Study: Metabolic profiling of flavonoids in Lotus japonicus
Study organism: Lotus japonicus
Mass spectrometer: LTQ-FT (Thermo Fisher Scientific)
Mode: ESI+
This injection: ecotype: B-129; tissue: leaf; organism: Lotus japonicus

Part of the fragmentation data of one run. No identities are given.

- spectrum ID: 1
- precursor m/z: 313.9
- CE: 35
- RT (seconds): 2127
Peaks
(147.1,8)
(279.2,6)
(296.2,17)
(296.8,100)

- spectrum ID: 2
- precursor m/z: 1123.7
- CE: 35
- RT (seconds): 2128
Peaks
(863.6,2)
(864.6,2)
(898.4,1)
(899.7,1)
(949.7,1)
(994.6,7)
(995.7,3)
(996.7,2)
(1037.7,4)
(1038.7,2)
(1065.6,100)
(1066.6,58)
(1067.7,18)
(1095.6,3)
(1096.7,2)
(1105.6,28)
(1106.7,16)
(1107.7,5)

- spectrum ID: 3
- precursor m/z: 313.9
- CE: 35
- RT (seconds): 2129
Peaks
(147.1,8)
(279.2,5)
(296.1,16)
(296.8,100)

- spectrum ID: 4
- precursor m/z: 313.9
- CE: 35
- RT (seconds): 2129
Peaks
(147.1,8)
(279.2,5)
(296.3,28)
(296.9,100)

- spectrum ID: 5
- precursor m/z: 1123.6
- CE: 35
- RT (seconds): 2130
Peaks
(863.5,3)
(864.6,2)
(898.5,1)
(899.6,2)
(948.8,1)
(949.7,1)
(994.5,5)
(995.6,5)
(1037.7,5)
(1038.8,3)
(1061.6,1)
(1065.6,100)
(1066.7,63)
(1067.6,21)
(1095.6,4)
(1096.7,3)
(1105.6,24)
(1106.7,17)
(1107.9,4)

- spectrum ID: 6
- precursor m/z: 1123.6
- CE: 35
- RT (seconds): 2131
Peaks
(810.6,1)
(863.5,3)
(864.5,1)
(898.7,2)
(948.6,1)
(994.6,7)
(995.5,4)
(996.6,2)
(1037.6,3)
(1038.7,3)
(1039.7,1)
(1061.7,2)
(1065.6,100)
(1066.6,59)
(1067.6,17)
(1095.6,3)
(1096.6,2)
(1105.7,22)
(1106.7,14)
(1107.7,5)

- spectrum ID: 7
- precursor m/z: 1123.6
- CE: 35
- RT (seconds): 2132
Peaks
(863.5,2)
(864.6,1)
(881.6,2)
(898.6,2)
(994.5,8)
(995.7,4)
(1037.7,4)
(1038.6,3)
(1039.6,1)
(1062.7,1)
(1065.7,100)
(1066.6,59)
(1067.7,20)
(1077.7,1)
(1095.6,4)
(1096.7,3)
(1105.7,25)
(1106.7,14)
(1107.7,5)

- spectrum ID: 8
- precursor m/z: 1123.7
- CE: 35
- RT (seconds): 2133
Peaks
(863.4,2)
(864.6,1)
(881.6,1)
(898.5,2)
(948.6,1)
(949.7,1)
(994.6,8)
(995.6,4)
(996.7,1)
(1022.0,1)
(1037.6,3)
(1038.7,2)
(1062.7,1)
(1065.6,100)
(1066.6,60)
(1067.6,17)
(1095.8,2)
(1096.7,2)
(1105.6,23)
(1106.6,13)
(1107.7,5)

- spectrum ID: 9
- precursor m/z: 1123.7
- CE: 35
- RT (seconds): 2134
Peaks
(863.6,2)
(864.5,2)
(882.5,1)
(899.6,1)
(948.7,1)
(994.6,7)
(995.6,4)
(996.6,1)
(1037.6,5)
(1038.6,3)
(1039.8,2)
(1061.7,1)
(1065.6,100)
(1066.6,59)
(1067.6,18)
(1095.6,5)
(1096.6,2)
(1105.6,23)
(1106.6,17)
(1107.5,6)

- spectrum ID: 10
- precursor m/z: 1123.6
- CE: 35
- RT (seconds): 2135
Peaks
(863.4,2)
(864.5,2)
(898.7,2)
(948.6,1)
(994.6,7)
(995.6,3)
(1021.5,1)
(1037.7,4)
(1038.7,3)
(1061.6,1)
(1062.7,1)
(1065.6,100)
(1066.6,58)
(1067.6,17)
(1095.6,3)
(1096.8,2)
(1105.7,22)
(1106.7,17)
(1107.7,5)

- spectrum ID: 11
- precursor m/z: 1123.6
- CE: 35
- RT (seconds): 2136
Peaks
(863.5,2)
(864.6,1)
(898.5,1)
(948.6,2)
(994.6,8)
(995.6,4)
(1037.6,3)
(1038.6,3)
(1039.6,1)
(1061.6,1)
(1062.6,1)
(1065.6,100)
(1066.7,60)
(1067.7,19)
(1095.6,3)
(1096.6,2)
(1097.6,1)
(1105.7,22)
(1106.7,15)
(1107.7,5)

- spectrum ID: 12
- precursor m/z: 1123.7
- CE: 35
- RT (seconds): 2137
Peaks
(863.5,2)
(864.6,1)
(898.5,1)
(948.6,2)
(994.6,7)
(995.6,5)
(996.7,1)
(1037.6,3)
(1038.6,3)
(1061.6,1)
(1065.6,100)
(1066.6,67)
(1067.6,19)
(1095.7,3)
(1096.7,3)
(1105.7,25)
(1106.6,15)
(1107.7,5)

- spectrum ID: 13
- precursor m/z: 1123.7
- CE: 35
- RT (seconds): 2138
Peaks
(863.5,2)
(864.5,2)
(881.5,1)
(898.5,2)
(948.6,1)
(994.5,6)
(995.6,5)
(1021.6,1)
(1037.6,4)
(1038.7,2)
(1061.7,2)
(1065.6,100)
(1066.7,59)
(1067.7,19)
(1095.6,3)
(1096.7,3)
(1105.6,22)
(1106.7,16)
(1107.7,5)

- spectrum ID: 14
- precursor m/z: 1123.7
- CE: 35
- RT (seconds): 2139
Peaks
(810.7,2)
(863.5,2)
(881.5,1)
(898.6,1)
(948.7,2)
(994.6,7)
(995.6,3)
(1037.7,4)
(1038.6,2)
(1039.4,1)
(1061.6,1)
(1065.6,100)
(1066.6,64)
(1067.8,20)
(1095.7,4)
(1096.7,3)
(1105.6,24)
(1106.7,15)
(1107.6,5)

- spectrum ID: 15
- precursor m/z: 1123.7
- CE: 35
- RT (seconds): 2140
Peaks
(863.4,3)
(898.6,2)
(899.7,1)
(994.5,7)
(995.6,4)
(996.7,2)
(1037.6,3)
(1038.6,2)
(1061.7,1)
(1062.7,1)
(1065.6,100)
(1066.6,65)
(1067.6,19)
(1095.6,3)
(1096.6,2)
(1105.7,25)
(1106.6,15)
(1107.6,6)

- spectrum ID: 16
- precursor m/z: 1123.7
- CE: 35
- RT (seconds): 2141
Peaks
(863.4,3)
(864.6,1)
(898.5,2)
(994.6,7)
(995.6,4)
(1037.7,3)
(1038.6,3)
(1039.7,1)
(1061.7,1)
(1062.7,1)
(1065.6,100)
(1066.6,63)
(1067.6,19)
(1095.6,3)
(1096.7,3)
(1105.6,23)
(1106.6,14)
(1107.7,6)

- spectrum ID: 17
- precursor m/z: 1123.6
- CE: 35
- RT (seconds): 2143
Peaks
(863.4,3)
(864.5,2)
(881.6,2)
(898.5,1)
(966.5,1)
(994.6,6)
(995.6,5)
(1037.6,5)
(1038.6,4)
(1039.7,1)
(1061.6,2)
(1065.6,100)
(1066.6,66)
(1067.7,19)
(1095.6,4)
(1096.6,3)
(1105.7,23)
(1106.7,17)
(1107.6,5)

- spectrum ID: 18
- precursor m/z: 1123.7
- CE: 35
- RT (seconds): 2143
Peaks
(863.7,1)
(864.5,1)
(881.4,1)
(898.7,2)
(949.7,1)
(966.7,1)
(976.6,1)
(994.5,7)
(995.6,6)
(1037.6,4)
(1038.7,3)
(1065.6,100)
(1066.7,61)
(1067.6,17)
(1095.6,3)
(1096.7,2)
(1105.6,25)
(1106.7,12)
(1107.7,6)

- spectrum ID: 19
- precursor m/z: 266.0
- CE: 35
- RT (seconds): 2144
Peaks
(249.0,100)

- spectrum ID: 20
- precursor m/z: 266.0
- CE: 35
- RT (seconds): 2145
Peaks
(249.0,100)

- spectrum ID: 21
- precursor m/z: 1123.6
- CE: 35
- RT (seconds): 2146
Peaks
(863.4,2)
(881.3,1)
(898.7,1)
(899.7,1)
(994.7,8)
(995.7,4)
(1037.7,4)
(1038.6,2)
(1061.6,1)
(1065.6,100)
(1066.6,60)
(1067.6,20)
(1095.6,4)
(1096.6,2)
(1105.6,24)
(1106.7,15)
(1107.7,4)

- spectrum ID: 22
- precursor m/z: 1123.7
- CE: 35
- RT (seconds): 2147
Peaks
(863.5,2)
(864.6,1)
(898.4,1)
(948.6,2)
(994.6,7)
(995.6,3)
(1037.6,4)
(1038.6,2)
(1061.6,1)
(1062.6,1)
(1065.6,100)
(1066.6,57)
(1067.6,20)
(1095.6,3)
(1096.8,2)
(1105.7,23)
(1106.7,13)
(1107.7,5)

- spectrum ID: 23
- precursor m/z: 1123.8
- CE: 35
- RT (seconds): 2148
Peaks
(863.4,2)
(864.6,1)
(881.4,2)
(898.6,2)
(899.5,1)
(948.9,1)
(994.6,5)
(995.7,4)
(996.6,2)
(1037.6,4)
(1038.6,2)
(1061.7,1)
(1062.7,1)
(1065.6,100)
(1066.7,61)
(1067.7,21)
(1095.5,3)
(1096.6,2)
(1097.5,1)
(1105.6,20)
(1106.7,20)
(1107.6,5)

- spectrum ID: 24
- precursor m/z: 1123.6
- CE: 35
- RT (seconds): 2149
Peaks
(863.5,2)
(898.6,1)
(911.5,1)
(948.5,2)
(994.6,7)
(995.6,4)
(996.6,2)
(1037.7,2)
(1038.6,3)
(1061.6,1)
(1065.7,100)
(1066.6,58)
(1067.6,19)
(1095.7,3)
(1096.6,2)
(1105.6,24)
(1106.7,15)
(1107.7,4)

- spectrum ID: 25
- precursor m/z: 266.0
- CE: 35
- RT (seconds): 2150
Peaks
(238.0,1)
(249.0,100)

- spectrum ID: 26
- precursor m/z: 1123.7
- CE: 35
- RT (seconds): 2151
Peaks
(863.5,2)
(864.7,1)
(881.5,1)
(898.5,1)
(948.5,1)
(994.6,7)
(995.6,4)
(996.6,2)
(1037.6,2)
(1038.6,3)
(1061.9,2)
(1062.8,1)
(1065.6,100)
(1066.6,57)
(1067.6,19)
(1095.7,3)
(1096.7,2)
(1105.7,23)
(1106.7,16)
(1107.7,5)

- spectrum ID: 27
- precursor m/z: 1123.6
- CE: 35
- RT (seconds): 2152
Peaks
(863.5,2)
(864.5,1)
(898.6,2)
(899.7,1)
(948.6,1)
(994.6,7)
(995.6,4)
(996.6,2)
(1037.6,4)
(1038.6,3)
(1061.7,1)
(1065.6,100)
(1066.6,60)
(1067.7,17)
(1095.6,3)
(1096.7,2)
(1105.6,25)
(1106.7,16)
(1107.8,5)

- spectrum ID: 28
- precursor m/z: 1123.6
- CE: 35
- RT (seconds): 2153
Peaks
(767.5,1)
(863.6,2)
(864.5,1)
(898.6,1)
(948.6,2)
(994.6,9)
(995.6,5)
(996.6,1)
(1037.7,4)
(1038.7,2)
(1039.5,1)
(1061.7,1)
(1065.6,100)
(1066.7,59)
(1067.6,20)
(1095.7,4)
(1096.7,2)
(1105.6,23)
(1106.7,15)
(1107.8,4)

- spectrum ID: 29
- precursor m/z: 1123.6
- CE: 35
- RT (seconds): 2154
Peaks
(863.4,3)
(864.5,2)
(899.6,1)
(948.8,2)
(994.6,6)
(995.6,5)
(996.7,1)
(1037.6,3)
(1038.7,2)
(1039.7,1)
(1065.6,100)
(1066.7,61)
(1067.7,18)
(1095.6,3)
(1096.6,2)
(1105.7,27)
(1106.8,15)
(1107.8,4)

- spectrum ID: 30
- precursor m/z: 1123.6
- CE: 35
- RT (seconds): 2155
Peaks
(863.5,3)
(864.6,1)
(898.5,2)
(948.5,1)
(949.6,1)
(994.6,7)
(995.6,3)
(996.6,1)
(1037.7,3)
(1038.8,2)
(1061.7,1)
(1065.6,100)
(1066.6,54)
(1067.7,17)
(1095.7,4)
(1096.6,2)
(1105.6,24)
(1106.6,15)
(1107.7,4)

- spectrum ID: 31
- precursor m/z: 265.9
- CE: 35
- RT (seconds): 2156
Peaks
(249.0,100)

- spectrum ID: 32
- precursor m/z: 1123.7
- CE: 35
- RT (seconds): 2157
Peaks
(863.5,3)
(864.6,1)
(898.6,1)
(994.6,8)
(995.6,4)
(996.6,2)
(1037.7,4)
(1038.7,2)
(1039.6,1)
(1061.6,2)
(1062.7,1)
(1065.7,100)
(1066.6,57)
(1067.7,20)
(1095.6,4)
(1096.6,2)
(1105.7,22)
(1106.7,15)
(1107.8,6)

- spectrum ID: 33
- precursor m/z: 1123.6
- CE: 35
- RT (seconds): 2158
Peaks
(863.5,3)
(864.6,1)
(898.4,1)
(899.3,1)
(948.7,2)
(949.8,1)
(994.6,7)
(995.6,3)
(1037.7,4)
(1038.7,2)
(1062.8,1)
(1065.6,100)
(1066.6,49)
(1067.7,20)
(1095.6,3)
(1096.5,2)
(1105.6,21)
(1106.7,16)
(1107.6,4)

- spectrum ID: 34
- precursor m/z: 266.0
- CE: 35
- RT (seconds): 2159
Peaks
(249.0,100)

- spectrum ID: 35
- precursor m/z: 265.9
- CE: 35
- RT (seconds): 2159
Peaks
(249.1,100)

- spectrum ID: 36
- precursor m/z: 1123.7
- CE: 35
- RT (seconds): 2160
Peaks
(856.5,1)
(863.4,2)
(864.6,2)
(881.7,2)
(898.6,1)
(976.5,1)
(994.6,7)
(995.6,7)
(1037.6,4)
(1038.6,2)
(1065.6,100)
(1066.6,56)
(1067.7,23)
(1095.7,3)
(1096.7,2)
(1105.7,21)
(1106.6,18)
(1107.6,3)

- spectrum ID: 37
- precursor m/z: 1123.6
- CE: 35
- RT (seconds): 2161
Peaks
(863.5,3)
(864.4,1)
(898.5,2)
(899.6,2)
(948.7,1)
(994.6,8)
(995.6,4)
(1037.6,3)
(1038.6,3)
(1065.6,100)
(1066.7,63)
(1067.8,16)
(1095.6,3)
(1096.7,2)
(1105.6,24)
(1106.6,17)
(1107.7,6)

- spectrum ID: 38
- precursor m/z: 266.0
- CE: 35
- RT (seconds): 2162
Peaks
(249.2,100)

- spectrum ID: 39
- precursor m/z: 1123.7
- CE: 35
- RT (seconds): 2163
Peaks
(863.5,2)
(864.5,2)
(898.4,2)
(899.5,1)
(994.6,7)
(995.6,4)
(996.8,1)
(1037.6,3)
(1038.6,2)
(1061.8,2)
(1065.6,100)
(1066.6,61)
(1067.6,18)
(1095.6,4)
(1096.6,2)
(1105.7,22)
(1106.7,14)
(1107.7,5)

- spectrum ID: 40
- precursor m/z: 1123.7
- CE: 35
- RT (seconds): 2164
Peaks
(863.6,3)
(864.5,1)
(898.5,2)
(899.6,1)
(948.7,2)
(994.6,8)
(995.6,4)
(996.6,1)
(1037.6,3)
(1038.6,3)
(1065.7,100)
(1066.7,63)
(1067.7,20)
(1095.7,3)
(1096.8,3)
(1105.7,24)
(1106.6,16)
(1107.8,6)
